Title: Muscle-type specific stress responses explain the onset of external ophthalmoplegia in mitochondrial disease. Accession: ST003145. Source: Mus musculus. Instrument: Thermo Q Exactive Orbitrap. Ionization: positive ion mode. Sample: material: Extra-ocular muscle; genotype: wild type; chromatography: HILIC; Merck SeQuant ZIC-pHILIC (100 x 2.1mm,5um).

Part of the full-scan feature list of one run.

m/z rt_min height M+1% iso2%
209.102 3.00 1.3e6 - -
232.227 3.00 8.8e5 25 -
60.056 3.00 6.2e5 - -
93.055 3.00 3.3e5 - -
228.232 3.00 2.2e5 - -
117.102 3.00 2.0e5 - -
189.123 3.00 1.7e5 - -
183.113 3.00 1.6e5 - -
84.081 3.00 1.3e5 - -
100.076 3.02 1.7e6 - -
119.090 3.02 1.2e6 - -
359.315 3.02 3.2e5 - -
136.076 3.02 3.1e5 - -
188.164 3.02 2.6e5 - -
301.113 3.02 1.8e5 - -
69.070 3.04 2.4e6 7 -
148.060 3.04 5.0e5 - -
336.070 3.04 4.5e5 - -
196.154 3.04 3.8e5 - -
110.096 3.04 3.1e5 - -
263.081 3.04 2.3e5 - -
218.125 3.04 1.8e5 - -
164.070 3.04 1.7e5 - -
401.177 3.06 6.5e5 - -
74.060 3.06 5.5e5 - -
304.202 3.06 4.4e5 - -
336.156 3.06 3.1e5 - -
175.096 3.06 2.8e5 - -
160.076 3.06 2.6e5 - -
97.991 3.06 1.8e5 - -
208.072 3.06 1.6e5 - -
75.044 3.06 1.6e5 - -
322.141 3.08 8.2e5 - -
176.092 3.08 7.5e5 - -
320.096 3.08 3.7e5 - -
159.065 3.08 3.7e5 - -
139.123 3.08 2.5e5 - -
99.044 3.08 2.2e5 - -
211.096 3.08 2.0e5 - -
198.025 3.08 1.4e5 - -
226.084 3.10 8.3e5 - -
72.081 3.10 4.8e5 - -
134.081 3.10 3.4e5 - -
141.055 3.10 2.8e5 - -
262.116 3.10 1.9e5 - -
164.092 3.10 1.8e5 - -
164.067 3.10 1.6e5 - -
235.154 3.10 1.5e5 - -
264.107 3.10 1.4e5 - -
132.102 3.12 8.1e5 - -
356.167 3.12 3.8e5 - -
228.159 3.12 3.5e5 - -
146.060 3.12 2.6e5 - -
113.107 3.12 2.2e5 - -
149.023 3.12 2.1e5 - -
218.229 3.12 2.0e5 - -
264.180 3.12 1.7e5 - -
176.074 3.12 1.7e5 - -
139.095 3.12 1.6e5 - -
187.108 3.12 1.5e5 - -
166.053 3.12 1.5e5 - -
229.199 3.12 1.3e5 - -
343.172 3.14 2.2e6 15 10
102.091 3.14 1.3e6 - -
194.085 3.14 1.2e6 - -
150.112 3.14 4.2e5 - -
146.980 3.14 3.3e5 - -
193.174 3.14 2.4e5 - -
130.050 3.14 1.4e5 - -
246.170 3.16 1.4e6 16 -
298.097 3.16 3.9e5 - -
329.005 3.16 3.7e5 - -
247.240 3.16 1.8e5 - -
145.097 3.16 1.6e5 - -
245.138 3.16 1.4e5 - -
234.077 3.18 4.2e5 - -
419.315 3.18 2.1e5 - -
118.123 3.18 1.3e5 - -
256.165 3.18 1.3e5 - -
140.071 3.20 1.9e5 - -
402.233 3.20 1.4e5 - -
290.159 3.20 1.3e5 - -
192.152 3.22 7.1e5 - -
110.060 3.22 5.3e5 - -
64.016 3.22 1.9e5 - -
342.264 3.22 1.4e5 - -
195.088 3.22 1.3e5 - -
166.107 3.24 3.0e5 - -
247.117 3.24 1.8e5 - -
87.044 3.24 1.6e5 - -
105.091 3.24 1.3e5 - -
74.060 3.25 4.3e5 - -
58.065 3.25 3.4e5 - -
106.086 3.25 2.6e5 - -
115.123 3.25 1.7e5 - -
192.231 3.25 1.6e5 - -
139.050 3.25 1.5e5 - -
159.113 3.25 1.5e5 - -
137.081 3.25 1.5e5 - -
361.196 3.25 1.5e5 - -
250.051 3.27 5.4e5 - -
246.256 3.27 2.4e5 - -
120.090 3.27 1.6e5 - -
257.134 3.27 1.6e5 - -
192.090 3.27 1.4e5 - -
242.100 3.29 2.1e5 - -
99.092 3.29 1.8e5 - -
184.097 3.29 1.5e5 - -
275.142 3.29 1.3e5 - -
163.075 3.29 1.2e5 - -
224.128 3.31 1.3e6 - -
214.090 3.31 5.4e5 - -
192.145 3.31 3.0e5 - -
56.050 3.31 2.8e5 - -
118.082 3.31 1.6e5 - -
61.040 3.33 3.7e5 - -
112.087 3.33 2.9e5 - -
71.049 3.33 1.3e5 - -
97.040 3.35 4.9e5 - -
139.018 3.35 4.0e5 - -
316.248 3.35 2.5e5 - -
105.074 3.35 2.0e5 - -
214.155 3.35 1.8e5 - -
98.060 3.35 1.2e5 - -
123.050 3.37 2.0e5 - -
95.060 3.37 1.6e5 - -
217.155 3.37 1.6e5 - -
169.097 3.37 1.3e5 - -
347.225 3.41 1.2e5 - -
83.056 3.43 1.3e5 - -
247.240 3.43 1.2e5 - -
386.289 3.43 1.2e5 - -
248.141 3.45 2.2e5 - -
218.242 3.47 2.3e5 - -
233.230 3.47 1.7e5 - -
74.060 3.49 4.9e5 - -
58.065 3.49 2.3e5 - -
141.102 3.49 1.8e5 - -
182.165 3.49 1.3e5 - -
56.013 3.51 1.7e5 - -
151.075 3.53 4.5e5 - -
176.164 3.53 3.6e5 - -
222.170 3.53 1.2e5 - -
253.154 3.55 1.7e5 - -
170.089 3.55 1.2e5 - -
210.149 3.57 9.0e5 16 -
218.299 3.57 3.4e5 - -
57.070 3.57 2.4e5 - -
420.162 3.57 1.9e5 - -
282.279 3.57 1.3e5 - -
82.053 3.58 1.8e6 - -
187.096 3.58 1.0e6 - -
358.207 3.58 1.7e5 - -
154.050 3.58 1.6e5 - -
140.143 3.60 1.6e5 - -
255.065 3.60 1.6e5 - -
331.002 3.60 1.5e5 - -
138.055 3.60 1.4e5 - -
239.079 3.62 1.8e6 9 -
200.201 3.62 6.9e5 - -
209.078 3.62 1.4e5 - -
267.155 3.62 1.4e5 - -
235.154 3.62 1.2e5 - -
180.069 3.64 3.7e5 - -
218.190 3.64 2.8e5 - -
218.180 3.64 2.5e5 - -
160.097 3.64 1.7e5 - -
218.220 3.66 1.7e6 - -
219.209 3.66 1.1e6 - -
60.064 3.66 5.8e5 - -
218.229 3.66 4.1e5 - -
205.127 3.66 1.5e5 - -
224.185 3.66 1.4e5 - -
296.207 3.66 1.3e5 - -
204.186 3.66 1.3e5 - -
303.074 3.68 5.3e5 - -
248.222 3.68 5.0e5 - -
218.244 3.68 2.6e5 - -
207.123 3.68 1.8e5 - -
184.133 3.68 1.4e5 - -
218.554 3.68 1.3e5 - -
378.071 3.68 1.2e5 - -
201.109 3.70 3.4e5 - -
244.091 3.70 1.5e5 - -
203.128 3.70 1.4e5 - -
82.053 3.72 1.8e6 - -
123.051 3.72 1.2e6 - -
123.059 3.72 1.0e6 - -
59.059 3.72 2.3e5 - -
217.870 3.72 1.3e5 - -
149.081 3.74 1.8e5 - -
212.059 3.74 1.7e5 - -
174.185 3.74 1.5e5 - -
171.138 3.74 1.2e5 - -
123.050 3.76 7.6e5 - -
60.058 3.76 1.9e5 - -
123.049 3.78 4.1e5 - -
309.227 3.78 1.6e5 - -
131.090 3.78 1.4e5 - -
211.133 3.78 1.3e5 - -
106.029 3.78 1.2e5 - -
192.123 3.78 1.2e5 - -
164.082 3.80 3.0e5 - -
123.092 3.80 1.9e5 - -
218.128 3.80 1.5e5 - -
156.138 3.82 4.9e5 - -
195.076 3.82 2.6e5 - -
123.018 3.82 2.4e5 - -
218.300 3.82 1.7e5 - -
111.055 3.82 1.4e5 - -
221.170 3.84 1.4e6 - -
196.170 3.84 8.1e5 - -
123.042 3.84 1.8e5 - -
209.102 3.84 1.4e5 - -
101.060 3.84 1.3e5 - -
229.070 3.88 1.6e5 - -
81.045 3.89 7.3e5 - -
58.065 3.89 1.8e5 - -
62.060 3.89 1.4e5 - -
82.053 3.91 2.2e6 - -
90.055 3.91 6.2e5 - -
96.044 3.91 5.5e5 - -
265.069 3.91 2.2e5 - -
244.091 3.91 1.4e5 - -
306.264 3.93 1.3e5 - -
245.099 3.95 3.1e5 - -
249.063 3.95 1.7e5 - -
197.173 3.95 1.4e5 - -
204.187 3.97 3.8e5 - -
300.201 3.97 1.2e5 - -
196.154 3.97 1.2e5 - -
104.107 4.01 5.3e5 - -
123.069 4.01 1.4e5 - -
127.075 4.01 1.3e5 - -
123.063 4.03 1.9e5 - -
203.178 4.03 1.8e5 - -
117.102 4.03 1.2e5 - -
186.185 4.03 1.2e5 - -
201.112 4.05 1.2e5 - -
400.244 4.05 1.2e5 - -
144.982 4.07 1.2e6 - -
123.052 4.07 1.1e6 - -
219.209 4.11 2.8e5 - -
256.165 4.11 2.1e5 - -
123.042 4.11 1.6e5 - -
180.159 4.11 1.6e5 - -
123.068 4.11 1.5e5 - -
300.180 4.11 1.2e5 - -
81.045 4.13 6.6e5 - -
193.134 4.13 2.2e5 - -
73.065 4.13 2.0e5 - -
144.982 4.15 2.0e6 7 42
130.123 4.15 2.4e5 - -
84.064 4.15 2.2e5 - -
70.042 4.15 2.1e5 - -
264.124 4.15 1.6e5 - -
226.003 4.15 1.4e5 - -
171.993 4.15 1.3e5 - -
208.064 4.17 8.8e5 - -
244.263 4.17 5.8e5 - -
310.222 4.19 3.9e5 - -
232.191 4.21 2.4e6 - -
239.139 4.21 1.7e6 - -
288.217 4.21 1.2e6 - -
310.177 4.23 2.7e6 - -
62.060 4.23 2.7e6 - -
229.155 4.23 2.5e6 - -
223.118 4.23 2.0e6 - -
314.181 4.23 1.8e6 - -
270.154 4.23 1.7e6 - -
210.089 4.23 1.4e6 - -
439.329 4.23 1.2e6 - -
215.139 4.23 1.2e6 - -
511.350 4.23 1.1e6 - -
173.081 4.23 1.0e6 - -
233.149 4.23 8.7e5 - -
155.070 4.23 8.7e5 - -
402.212 4.23 8.6e5 - -
203.139 4.23 7.4e5 - -
146.117 4.23 5.8e5 - -
239.106 4.23 5.8e5 - -
203.261 4.23 4.7e5 - -
59.049 4.23 3.9e5 - -
124.052 4.24 2.3e6 - -
186.149 4.24 2.1e6 - -
57.070 4.24 1.6e6 - -
253.128 4.24 1.2e6 - -
157.097 4.24 1.1e6 - -
136.039 4.24 9.5e5 - -
80.049 4.24 8.7e5 - -
189.123 4.24 8.6e5 - -
202.485 4.24 8.5e5 - -
58.065 4.24 8.3e5 - -
164.082 4.24 7.9e5 - -
186.112 4.24 7.0e5 - -
202.409 4.24 6.3e5 - -
57.069 4.24 5.9e5 - -
201.952 4.24 5.5e5 - -
62.059 4.24 5.1e5 - -
119.060 4.24 4.7e5 - -
79.041 4.24 4.5e5 - -
58.065 4.24 4.4e5 - -
161.092 4.24 4.4e5 - -
344.260 4.24 4.0e5 - -
91.668 4.24 3.5e5 - -
123.050 4.26 1.5e6 - -
201.874 4.26 7.8e5 - -
219.134 4.26 6.9e5 - -
86.060 4.26 4.1e5 - -
128.107 4.26 4.0e5 - -
123.117 4.26 3.9e5 - -
123.019 4.26 3.4e5 - -
202.256 4.28 2.6e6 - -
148.133 4.28 1.1e6 - -
326.072 4.28 3.7e5 - -
277.139 4.30 1.5e6 - -
171.993 4.30 9.1e5 - -
131.081 4.30 4.7e5 - -
59.049 4.30 2.4e5 - -
70.042 4.32 2.7e6 - -
139.050 4.32 1.9e6 - -
176.139 4.32 1.0e6 - -
199.004 4.32 9.1e5 - -
121.040 4.32 5.1e5 - -
177.087 4.32 3.4e5 - -
226.128 4.34 1.9e6 - -
116.107 4.34 9.4e5 - -
304.212 4.34 6.0e5 - -
173.991 4.34 5.6e5 - -
244.263 4.34 4.2e5 - -
147.076 4.36 1.0e6 - -
159.076 4.36 3.2e5 - -
101.071 4.36 3.2e5 - -
163.096 4.36 2.9e5 - -
178.159 4.36 2.9e5 - -
260.160 4.36 2.8e5 - -
123.064 4.36 1.2e5 - -
142.072 4.38 1.4e6 - -
159.065 4.38 6.6e5 - -
176.092 4.38 6.2e5 - -
297.144 4.38 4.4e5 - -
146.081 4.38 2.4e5 - -
146.117 4.38 2.2e5 - -
294.129 4.38 2.0e5 - -
246.243 4.38 1.8e5 - -
150.055 4.38 1.7e5 - -
275.185 4.38 1.7e5 - -
209.154 4.38 1.6e5 - -
223.107 4.38 1.6e5 - -
123.040 4.38 1.5e5 - -
299.085 4.38 1.4e5 - -
141.055 4.38 1.2e5 - -
277.103 4.40 6.7e5 - -
123.060 4.40 6.2e5 - -
136.062 4.40 5.3e5 - -
400.378 4.40 4.3e5 - -
166.107 4.40 3.7e5 - -
290.196 4.40 2.7e5 - -
170.092 4.40 2.4e5 - -
183.042 4.40 2.4e5 - -
269.160 4.40 2.3e5 - -
160.108 4.40 2.3e5 - -
105.066 4.40 2.2e5 - -
152.071 4.40 1.7e5 - -
143.082 4.40 1.6e5 - -
166.097 4.40 1.6e5 - -
96.044 4.40 1.5e5 - -
191.111 4.40 1.5e5 - -
279.134 4.40 1.4e5 - -
157.097 4.40 1.3e5 - -
123.052 4.42 1.5e6 - -
146.980 4.42 7.0e5 - -
208.064 4.42 4.2e5 - -
158.117 4.42 4.1e5 - -
168.066 4.42 3.9e5 - -
139.075 4.42 3.5e5 - -
73.040 4.42 3.2e5 - -
156.138 4.42 2.4e5 - -
183.102 4.42 2.3e5 - -
149.071 4.42 2.0e5 - -
138.091 4.42 1.8e5 - -
361.196 4.42 1.4e5 - -
155.081 4.42 1.4e5 - -
186.222 4.42 1.2e5 - -
176.128 4.42 1.2e5 - -
126.055 4.44 4.7e5 - -
167.074 4.44 3.7e5 - -
202.254 4.44 2.8e5 - -
128.071 4.44 2.4e5 - -
97.076 4.44 1.8e5 - -
149.023 4.44 1.5e5 - -
318.191 4.44 1.4e5 - -
223.117 4.44 1.4e5 - -
154.050 4.44 1.4e5 - -
169.061 4.46 2.5e6 10 -
166.086 4.46 2.0e6 13 -
144.982 4.46 1.5e6 - -
130.159 4.46 1.2e6 - -
156.102 4.46 1.1e6 11 -
204.187 4.46 9.8e5 - -
